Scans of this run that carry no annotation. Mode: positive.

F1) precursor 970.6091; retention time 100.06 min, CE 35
# vs, >60%
806.5046; 951.6467; 659.5599; 554.2324; 952.6708; 926.4678
# s, 25-60%
924.6876; 687.4913; 750.5425; 914.5705; 423.3949; 870.8755; 840.3219; 892.4472; 732.4267; 856.4409; 880.7334; 934.4705; 836.5892; 911.6528; 841.6274
# m, 5-25%
783.7352; 667.4329; 701.3593; 654.0484; 815.5341; 670.3129; 909.9362

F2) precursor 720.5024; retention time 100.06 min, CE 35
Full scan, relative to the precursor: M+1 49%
# vs, >60%
702.5809; 701.5674
# s, 25-60%
366.3174; 451.5327; 267.8914; 703.6927; 567.5227; 429.2534; 663.0443; 559.9842; 690.5577; 659.5643; 539.4940
# m, 5-25%
565.8347; 670.9683; 481.2656; 677.5450; 584.0643; 467.2268; 562.4926; 231.1224; 375.1181; 579.7149; 507.6536; 645.6726; 521.4542; 620.5803; 505.7605

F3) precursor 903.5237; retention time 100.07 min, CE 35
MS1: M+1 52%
# vs, >60%
471.4734; 575.5762; 885.5854
# s, 25-60%
496.4539; 884.7499; 557.5499
# m, 5-25%
739.0401; 721.3731; 789.5920; 857.4277; 453.2574; 765.3677; 859.5151; 703.5820; 803.0384; 867.1267; 739.7495; 647.5331; 483.4560; 539.5316; 635.4828; 715.8083; 656.6694; 731.4412; 419.4633; 714.7809; 798.6794; 675.6500

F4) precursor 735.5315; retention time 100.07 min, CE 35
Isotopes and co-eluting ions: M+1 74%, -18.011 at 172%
# vs, >60%
717.3039
# s, 25-60%
718.1722
# m, 5-25%
689.6182; 622.1812; 509.4579; 677.8995; 615.6260; 675.8681; 635.4799; 690.9028; 575.4219; 353.3425; 680.5707; 249.1454; 702.4011; 578.4477; 547.7812; 581.3316; 393.4600; 427.7653; 503.5608; 467.7907; 601.3209; 521.4846; 537.6555; 555.3080; 589.6988; 347.2758

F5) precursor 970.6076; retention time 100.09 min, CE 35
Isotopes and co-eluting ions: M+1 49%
# vs, >60%
806.6696; 951.8167; 952.7259
# m, 5-25%
725.5358; 909.8190; 607.4583; 925.0579; 789.6070; 658.4503; 647.5317; 687.4554; 835.9758; 750.6723; 769.2791; 723.5590; 889.5993; 942.8751; 738.1586; 933.6252; 377.3558; 674.5730; 558.6034; 749.8840; 517.4006; 655.9927; 601.3990; 697.5254; 635.3780

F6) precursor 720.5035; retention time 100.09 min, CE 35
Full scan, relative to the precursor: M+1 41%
# vs, >60%
702.7032; 661.9839; 391.2940; 513.4363; 703.7422; 506.1475; 333.2141; 536.1899; 647.6102
# s, 25-60%
591.6619; 290.3419; 679.5130; 701.7431; 465.4538; 487.2784; 563.1951; 354.3956; 377.2807; 451.4263; 659.9871; 431.0851; 368.4560; 421.0291; 674.1812; 529.5503; 690.6546; 352.6680; 334.2213

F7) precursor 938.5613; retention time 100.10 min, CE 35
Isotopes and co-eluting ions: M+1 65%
# vs, >60%
904.4771
# m, 5-25%
740.4913; 903.8212; 886.4194; 722.5167; 739.6387; 576.4956; 575.4667; 704.5759
# w, <5%
558.5693; 868.6548; 921.8494; 557.3528; 905.5192; 471.4903; 454.2259; 721.5904; 895.6973

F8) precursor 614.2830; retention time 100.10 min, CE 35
# vs, >60%
595.5478
# m, 5-25%
567.5756; 539.4166; 511.3000; 596.4941; 521.6210; 463.4012; 585.5375; 568.6433; 351.2015; 341.4179; 393.4681; 479.3044; 557.5573; 577.6495; 537.5230; 433.5223; 581.4470; 502.5581; 459.3184; 445.4775; 587.1422; 526.4703; 499.4457; 401.3559; 315.1730; 346.3794; 287.1876

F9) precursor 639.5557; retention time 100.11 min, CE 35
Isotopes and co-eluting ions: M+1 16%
# vs, >60%
581.4411; 621.4515
# s, 25-60%
563.4777
# m, 5-25%
547.5500; 597.4570; 611.6057; 389.3507; 533.4237; 607.3368; 579.4458; 406.9548; 475.3785
# w, <5%
369.2281; 371.3804; 603.5840; 457.3672; 311.3201; 489.4841; 515.4744; 481.3599; 593.5101; 523.5051; 471.3834; 203.1755; 622.5080; 567.4859; 529.5513; 441.5021

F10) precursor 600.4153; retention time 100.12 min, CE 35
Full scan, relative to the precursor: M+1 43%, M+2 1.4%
# vs, >60%
583.4656
# s, 25-60%
584.4053; 558.3576; 363.2217; 364.2501; 586.5466; 234.1178; 235.2735
# m, 5-25%
209.2507; 223.2161; 380.3762; 568.4176; 550.5391; 381.3669; 197.1095; 466.6551; 257.3212; 247.2196; 350.9745; 300.1995; 543.5454; 335.2964; 221.1557; 299.2476; 540.5056; 254.0394; 557.3336; 585.5573

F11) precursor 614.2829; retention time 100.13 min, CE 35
# vs, >60%
595.3890
# s, 25-60%
596.5658; 567.3915
# m, 5-25%
463.3422; 555.4378; 521.5878; 568.5358; 585.5641; 433.4434; 539.4714; 307.3681; 335.1271; 449.4302; 557.7287; 545.4363; 572.6699; 377.0137; 405.2863; 551.5959; 570.5695; 581.8453; 448.4101; 597.5765; 301.2851; 351.3157; 373.3607; 331.2667; 553.9252

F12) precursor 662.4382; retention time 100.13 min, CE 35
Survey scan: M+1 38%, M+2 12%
# vs, >60%
521.6672; 309.8534; 643.7059; 600.7440; 617.7574
# s, 25-60%
603.1001; 377.4433; 603.7018; 559.6187; 615.4803; 319.1132; 416.4503; 481.4431; 392.3171; 606.6050; 366.7935; 548.6971; 619.7355; 618.7310; 489.3570; 539.7906; 473.5794; 584.2958; 543.6548; 546.8369; 635.4604; 520.3475; 463.2666

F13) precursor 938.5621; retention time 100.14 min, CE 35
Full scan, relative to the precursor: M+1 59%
# vs, >60%
904.3948
# m, 5-25%
740.3556; 886.4647; 576.4986; 472.4373; 722.7187
# w, <5%
739.2677; 471.3768; 558.5547; 721.9504; 868.3884; 575.4707; 704.4289; 454.4487

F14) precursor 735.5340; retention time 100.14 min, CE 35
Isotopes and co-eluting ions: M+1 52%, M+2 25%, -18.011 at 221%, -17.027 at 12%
# vs, >60%
717.3772
# m, 5-25%
601.2037; 553.1422; 718.8366; 677.5824; 651.5131; 659.6620; 539.7834; 633.3858; 561.6884; 500.3082; 293.2761; 277.3044; 562.7070; 452.3571; 263.2166; 371.0994
# w, <5%
678.6929; 497.4368; 567.4332; 486.4308; 549.7811; 504.7477; 699.0433; 675.8820; 661.8289; 353.2498; 313.2927

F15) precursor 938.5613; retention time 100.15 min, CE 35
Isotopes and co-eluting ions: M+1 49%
# vs, >60%
904.4465
# m, 5-25%
740.5828; 886.4043; 739.6257; 722.6156; 576.5633
# w, <5%
558.5988; 557.5306; 472.4866; 575.5672; 704.6164; 471.3431; 868.5858; 721.5989

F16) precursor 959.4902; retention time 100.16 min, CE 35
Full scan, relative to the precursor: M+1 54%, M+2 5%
# vs, >60%
796.5643
# s, 25-60%
797.5352; 795.7189
# m, 5-25%
472.3584; 528.2741; 471.3317; 527.2173; 529.4414; 942.6031
# w, <5%
681.4612; 924.7922; 900.7153; 473.3546; 943.6085; 682.6579

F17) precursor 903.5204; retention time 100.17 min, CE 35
# vs, >60%
496.5311; 884.6602; 471.3854
# s, 25-60%
885.6990; 739.6338; 857.8365; 575.5152; 497.4772; 419.3871
# m, 5-25%
721.1490; 857.0156; 721.8288; 647.3441; 591.3964; 453.1004; 547.4446; 713.3973; 557.5447; 843.1011; 635.3325; 715.8784; 733.6690; 621.6539; 856.3289; 790.6437; 484.5459; 746.7538; 694.3983

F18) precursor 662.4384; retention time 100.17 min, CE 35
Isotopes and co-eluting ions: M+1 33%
# vs, >60%
644.4995; 605.5281; 521.3052; 643.5512
# s, 25-60%
616.4491; 534.1614; 606.3210; 626.7230; 601.5872; 550.3412; 588.4957
# m, 5-25%
406.8115; 604.6765; 545.6466; 369.0146; 425.9211; 619.2493; 633.6506; 561.6700; 409.4766; 617.7009; 517.5045; 227.2815; 522.0106; 498.0938; 299.0946; 469.2705; 562.5557

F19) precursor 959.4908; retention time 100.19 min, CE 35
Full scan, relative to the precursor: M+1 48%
# vs, >60%
796.4935
# s, 25-60%
797.5026; 795.5008
# m, 5-25%
527.2982; 528.3599; 471.3338; 472.3318; 943.6365; 529.3271; 942.6269
# w, <5%
798.4415; 473.2794; 861.3701

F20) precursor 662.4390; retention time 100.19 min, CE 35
# vs, >60%
521.5303
# s, 25-60%
643.5150
# m, 5-25%
644.3099; 603.4932; 604.9510; 616.4727; 617.5636; 565.4205; 365.4196; 648.2838; 498.4044; 335.2352; 619.7583; 497.5422; 563.7015; 606.1876; 574.5359; 466.5500; 349.0640; 357.2829; 625.9503; 634.5237; 542.7974
# w, <5%
372.2083; 319.3763; 529.0462; 545.5635; 390.8622

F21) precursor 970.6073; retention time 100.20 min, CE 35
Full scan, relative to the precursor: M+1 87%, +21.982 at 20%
# vs, >60%
807.6736; 952.9839
# s, 25-60%
953.6495; 715.3574; 659.5607; 517.3791
# m, 5-25%
449.5397; 911.3953; 660.8798; 925.7923; 940.1778; 924.6077; 912.7169; 915.6201; 413.4320; 800.5920; 733.5260; 858.8757; 913.6429; 595.2357; 900.9844; 645.4891; 862.5724; 693.8240; 820.9199; 687.6876; 365.0325; 590.4554

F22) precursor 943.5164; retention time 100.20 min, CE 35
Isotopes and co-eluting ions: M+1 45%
# vs, >60%
779.5936
# s, 25-60%
455.3745
# m, 5-25%
511.4076; 615.5866; 347.3676
# w, <5%
907.5807

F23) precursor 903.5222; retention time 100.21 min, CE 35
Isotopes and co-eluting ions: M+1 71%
# vs, >60%
496.6015
# s, 25-60%
575.5448; 739.2807; 856.6499; 884.7319; 844.7133; 693.5487; 885.8163; 471.2371
# m, 5-25%
843.8554; 647.5629; 557.4908; 778.3856; 635.3168; 845.6225; 694.4566; 869.4863; 749.3858; 682.2131; 676.1113; 838.9077; 634.5006; 703.2573; 769.4108; 843.0289; 607.9279; 567.7100; 675.3009

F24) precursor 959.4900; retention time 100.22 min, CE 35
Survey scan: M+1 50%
# vs, >60%
796.5292
# s, 25-60%
797.5928
# m, 5-25%
795.4601; 471.2508; 528.3828; 527.5251; 472.3204
# w, <5%
473.2535; 529.2716; 943.8115; 942.4956; 680.7115

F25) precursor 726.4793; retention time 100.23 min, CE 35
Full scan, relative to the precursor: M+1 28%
# vs, >60%
561.4730; 562.6320
# m, 5-25%
707.5985; 709.0211; 681.3878; 641.8083
# w, <5%
486.4905; 680.5579; 568.3415; 613.7059; 469.5386; 497.5323; 699.2047; 640.0929; 579.4184; 592.7075; 478.6832; 669.2901; 347.3123; 679.6850

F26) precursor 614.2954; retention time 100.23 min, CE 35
# vs, >60%
463.2834
# s, 25-60%
595.4946
# m, 5-25%
596.5639; 464.4663; 555.2138; 567.6023; 449.4360; 521.1497; 439.1286; 233.1449; 568.9861; 577.2435; 525.6416; 295.2168; 441.2650; 481.4615; 541.7233; 519.4689
# w, <5%
529.4905; 455.0925; 257.0005; 469.3096; 483.1830; 539.4530; 557.7017; 363.1155; 578.1780; 513.4547

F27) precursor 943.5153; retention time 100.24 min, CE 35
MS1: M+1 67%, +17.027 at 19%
# vs, >60%
779.5696
# s, 25-60%
455.3187
# m, 5-25%
511.4126; 615.6127
# w, <5%
347.2986; 907.4678

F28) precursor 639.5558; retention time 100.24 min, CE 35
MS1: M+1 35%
# vs, >60%
621.4177; 581.4363
# m, 5-25%
611.5220; 389.2833; 597.4971; 533.4767; 547.5434; 563.3971; 406.8776; 371.2527; 579.4154; 475.3195; 311.3291; 489.4838; 607.3980
# w, <5%
589.6182; 593.4382; 283.2242; 622.5519; 537.5082; 369.3617; 603.7378; 523.3400; 595.6657; 515.0934; 417.2729; 596.3870; 373.2610

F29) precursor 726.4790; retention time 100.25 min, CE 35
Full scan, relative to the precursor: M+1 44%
# vs, >60%
561.5663
# s, 25-60%
562.5308
# w, <5%
563.3701; 681.7990; 708.7585; 644.3122; 524.7429; 554.2548; 592.5644; 543.7057; 684.7128

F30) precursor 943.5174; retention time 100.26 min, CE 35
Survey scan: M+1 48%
# vs, >60%
779.5362
# m, 5-25%
455.4104; 511.4750; 615.5615
# w, <5%
907.5776; 347.2975

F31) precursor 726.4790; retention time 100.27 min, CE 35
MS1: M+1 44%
# vs, >60%
562.5097; 563.4542
# s, 25-60%
709.1063
# m, 5-25%
561.6028; 415.1993; 532.7370; 691.9363; 494.5583; 642.5352; 589.5602; 683.3565; 677.3913; 680.6617; 601.5408; 653.3813; 502.7064; 593.6558; 627.6448; 669.5781; 600.4743; 681.6341; 569.8537; 667.6413; 712.8231; 709.8817; 287.2115; 641.5449; 429.0826

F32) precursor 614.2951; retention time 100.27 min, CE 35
# vs, >60%
463.3569
# s, 25-60%
595.5060
# m, 5-25%
464.4286; 596.4409; 539.0997; 567.4467; 521.1066; 289.2311
# w, <5%
284.2437; 541.7438; 557.6465; 399.0817; 555.6241; 331.3273; 585.6276; 441.5378; 566.7247; 358.2476; 452.5050; 317.3314; 514.5007; 335.3823; 554.3680; 597.5001; 377.2605; 479.0261; 373.0963; 521.7181

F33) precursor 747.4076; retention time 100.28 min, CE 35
# vs, >60%
535.4100; 729.4995
# s, 25-60%
687.6121; 551.5423
# m, 5-25%
728.6840; 467.4174; 601.5743; 575.4208; 605.3485; 692.6266; 283.0656; 234.1661; 607.6077; 701.9261; 619.8986; 273.1558; 362.3242; 702.6514; 631.5455; 652.7565; 567.3547; 561.6907; 656.2925; 659.7181; 406.9622; 464.3370; 563.3058; 612.6517

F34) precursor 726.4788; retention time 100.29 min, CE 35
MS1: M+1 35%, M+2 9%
# vs, >60%
561.5254; 562.4832
# m, 5-25%
708.6437; 680.6606; 507.3824
# w, <5%
492.8019; 707.7830; 665.5705; 641.7029; 447.3500; 396.2653; 563.6489; 522.3293; 309.3502; 709.8110

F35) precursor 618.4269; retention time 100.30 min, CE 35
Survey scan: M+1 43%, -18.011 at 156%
# vs, >60%
599.5361
# s, 25-60%
525.3631; 352.3950; 600.5303
# m, 5-25%
391.3381; 221.0801; 559.7622; 581.6352; 413.4071; 365.3594; 543.2741; 337.2825; 538.4388; 225.1104; 515.4597; 526.1817
# w, <5%
390.3849; 601.6248; 378.3280; 419.3836; 465.5317; 355.6514; 389.2763; 208.1897; 573.5429; 234.9992; 183.0555; 447.4349

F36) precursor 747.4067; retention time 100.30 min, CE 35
# vs, >60%
547.4125; 535.4070; 729.4655
# m, 5-25%
469.5040; 728.5983; 647.7497; 519.4653; 308.7371; 701.5456; 491.0646; 730.5042; 352.2222; 473.2875; 611.4731; 615.7509; 371.0573; 353.3087; 700.5334; 627.4018; 265.2916; 529.4968; 565.2357; 451.6867; 689.5173; 687.3637; 340.0131; 675.2421; 652.4619

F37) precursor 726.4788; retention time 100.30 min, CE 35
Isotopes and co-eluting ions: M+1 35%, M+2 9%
# vs, >60%
562.5873; 563.4751
# s, 25-60%
561.3989; 681.7769; 555.6176; 708.6579; 601.4501
# m, 5-25%
616.1175; 396.8444; 709.6479; 639.2951; 415.3599; 377.4196; 683.7351; 423.4417; 641.5430; 268.2026; 375.3994; 475.3724; 522.6302; 369.3821; 509.4213; 569.6554; 607.4263; 433.2574; 642.2634; 712.8165; 468.3431

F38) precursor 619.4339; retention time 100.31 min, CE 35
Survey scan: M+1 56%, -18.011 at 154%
# vs, >60%
352.2474; 600.4908
# s, 25-60%
538.4429; 601.4760
# m, 5-25%
526.6506; 525.9156; 491.3640; 365.2876; 325.3568; 378.3507; 353.3614; 311.3140; 221.2272; 472.4845; 559.3837; 561.5434; 337.3356; 391.2963; 585.3390; 299.2377; 582.5414; 247.2041; 360.2559
# w, <5%
222.1407; 275.1648; 225.0321; 363.2136; 432.5021

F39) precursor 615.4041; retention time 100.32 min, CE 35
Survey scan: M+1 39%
# vs, >60%
597.3769
# m, 5-25%
557.4266; 429.4409; 598.4010; 389.2852
# w, <5%
447.2949; 464.4085; 221.2234; 387.2892; 445.4376; 523.4062; 497.4322; 415.3506; 465.5227; 539.4246; 371.2590; 299.2852; 313.2154; 463.4470; 578.8510; 441.3319; 569.2362; 509.3759; 579.6521; 232.9855; 375.3063; 273.2745; 351.2380

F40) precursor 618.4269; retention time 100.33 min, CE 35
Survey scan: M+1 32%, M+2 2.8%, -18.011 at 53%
# vs, >60%
599.4230; 525.3577
# s, 25-60%
352.2747; 600.5139
# m, 5-25%
221.1802; 581.4226; 538.4637; 526.4073; 559.6169; 431.3990; 365.2691; 391.4270; 603.5512; 225.1348; 337.3109; 223.1331; 287.3292; 582.6215; 379.3571; 389.4032; 563.4589
# w, <5%
377.4155; 209.0349; 347.3923; 181.0526; 392.3202; 430.3780; 247.2216

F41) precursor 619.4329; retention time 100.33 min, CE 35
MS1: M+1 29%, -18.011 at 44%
# vs, >60%
538.4349; 352.2958
# s, 25-60%
600.4888; 472.5128; 601.5492; 526.5819; 325.3014
# m, 5-25%
353.3995; 221.2005; 491.0229; 299.2902; 539.5020; 311.2816; 391.3588; 389.3273; 365.3786; 582.5144; 225.1592; 378.3334; 337.2625; 263.2705; 527.5773; 603.5569; 525.6702; 583.5683
# w, <5%
511.2659; 379.4178; 312.2248

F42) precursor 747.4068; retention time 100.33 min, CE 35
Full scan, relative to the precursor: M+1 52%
# vs, >60%
535.2458
# s, 25-60%
729.4848; 547.3161; 728.7482
# m, 5-25%
689.6143; 574.3094; 315.0237; 581.4598; 583.7026; 415.3040; 700.5120; 492.5261; 590.3088; 730.5607; 647.3626; 209.1853; 704.0458; 521.5202; 611.4161; 629.4940; 265.2147; 627.4352; 437.0549; 706.7357; 339.1298; 407.4958; 597.7493; 603.4189

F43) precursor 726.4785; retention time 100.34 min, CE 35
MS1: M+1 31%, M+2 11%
# vs, >60%
562.5447; 709.6570; 563.6822
# s, 25-60%
561.6779
# m, 5-25%
669.3830; 683.0444; 628.5535; 681.7020; 549.3265; 417.3976; 463.3102; 543.5988; 433.3352; 499.3793; 625.5502; 409.2945; 539.7224; 571.6113; 642.3277; 513.4811; 469.2990; 412.6854; 495.5305; 529.5177; 627.7692; 691.8989
# w, <5%
415.1904; 593.0330

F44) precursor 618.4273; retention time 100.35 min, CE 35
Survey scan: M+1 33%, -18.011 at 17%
# vs, >60%
538.3999; 352.3631; 525.4268; 599.5467
# s, 25-60%
600.5561; 526.5854; 221.0281
# m, 5-25%
472.3911; 325.3549; 365.3400; 582.3748; 311.0562; 389.3872; 581.3914; 391.3557; 263.2486; 247.1151; 234.1387; 233.1805; 225.1843; 287.2277; 603.5443; 235.2611; 223.2219; 379.3397; 207.1815; 329.2035; 392.3169

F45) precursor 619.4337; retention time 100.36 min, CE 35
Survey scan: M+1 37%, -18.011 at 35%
# vs, >60%
538.3935; 352.2349
# s, 25-60%
600.4413
# m, 5-25%
472.2659; 526.4264; 601.4802; 221.1699; 491.1585; 325.3192; 353.3998; 365.3461; 389.4005; 299.2015; 582.4703; 378.4246; 225.2738; 539.4216; 311.2693; 391.4148; 525.4343; 527.4788; 392.4268; 603.6552
# w, <5%
287.1505; 583.5193; 473.4143; 390.7643; 207.2637

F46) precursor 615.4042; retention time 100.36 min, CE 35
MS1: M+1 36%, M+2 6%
# vs, >60%
597.3976
# m, 5-25%
429.3294; 557.4708; 523.5203; 598.3821; 389.2570
# w, <5%
579.3834; 364.3081; 311.3787; 363.1453; 391.4239; 447.4363; 377.2468; 329.2776; 415.3669; 221.1729; 464.4552; 539.2277; 561.4760; 315.0203; 365.3186; 284.9477; 273.2301; 247.2097; 299.2593; 573.4637; 261.2762; 209.1319

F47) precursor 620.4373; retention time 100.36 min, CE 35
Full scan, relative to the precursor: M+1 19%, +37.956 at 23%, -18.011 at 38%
# vs, >60%
601.5429
# s, 25-60%
353.3260; 561.4557; 539.4167; 352.3650; 602.4810
# m, 5-25%
583.4914; 492.2877; 527.5284; 473.2956; 221.0954; 366.4144; 393.3194; 526.6343; 593.2714; 491.1603; 392.3566; 604.7786; 379.3330; 313.3792; 538.4509; 472.0868; 301.3211; 309.3427; 223.2815; 545.7141; 207.0961; 390.2876

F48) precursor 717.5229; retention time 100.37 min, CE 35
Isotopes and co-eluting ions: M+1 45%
# vs, >60%
699.3965
# m, 5-25%
605.5753; 515.0023; 545.5657; 583.5118; 615.4107; 285.2789; 483.5604; 405.3624; 589.0496; 435.4161; 519.7651; 465.2314; 469.2990; 511.6663; 457.2203; 504.3614; 363.0011; 527.6180; 449.3682; 215.0076; 617.5135; 656.8912; 273.2769; 393.3172; 671.7129; 674.9304; 681.8326

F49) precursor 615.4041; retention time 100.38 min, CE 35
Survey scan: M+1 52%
# vs, >60%
597.3336
# s, 25-60%
557.5193
# m, 5-25%
415.2225; 429.4440
# w, <5%
464.4105; 221.1515; 463.3983; 275.0807; 447.4673; 523.5601; 535.5074; 388.9338; 598.3105; 353.3778; 223.1847; 539.4050; 473.5151; 311.2983; 270.9356; 315.3141; 245.2454; 455.3314; 583.6873; 299.1887; 579.1400; 237.1832; 465.2502

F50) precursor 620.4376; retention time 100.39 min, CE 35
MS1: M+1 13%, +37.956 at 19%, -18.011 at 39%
# vs, >60%
601.4581; 353.3137; 352.3610; 539.5013; 602.4062
# s, 25-60%
527.4994; 561.4005
# m, 5-25%
538.4680; 491.2596; 492.3254; 473.3459; 221.0302; 392.3182; 312.1505; 223.1511; 379.2682; 433.4399; 583.5788; 584.5590; 593.4406; 365.3024; 338.4178; 363.1769; 393.4536; 559.0461; 526.6026; 603.7828; 573.4998

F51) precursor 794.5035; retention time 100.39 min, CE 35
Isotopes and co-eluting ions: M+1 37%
# vs, >60%
613.4711
# m, 5-25%
775.7650; 748.5622; 776.9143; 734.4765; 553.7573; 720.9206; 733.7299; 722.7566; 601.6375; 630.7135; 738.0350; 751.7099; 662.6523; 331.2962; 491.3892; 753.5579; 540.9685; 455.9843; 529.2838; 690.9573; 750.8353; 758.8874; 534.3683; 375.1414; 591.5115; 641.4172; 399.9900

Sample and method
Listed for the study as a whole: Petroselinum crispum, blank sample
Acquired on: LTQ-FT (Thermo Fisher Scientific)
Run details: organism: Petroselinum crispum; treatment: cultivation shelf grown; cultivar: Paramount; tissue: shoot
Project: LC-MS analysis of parsley
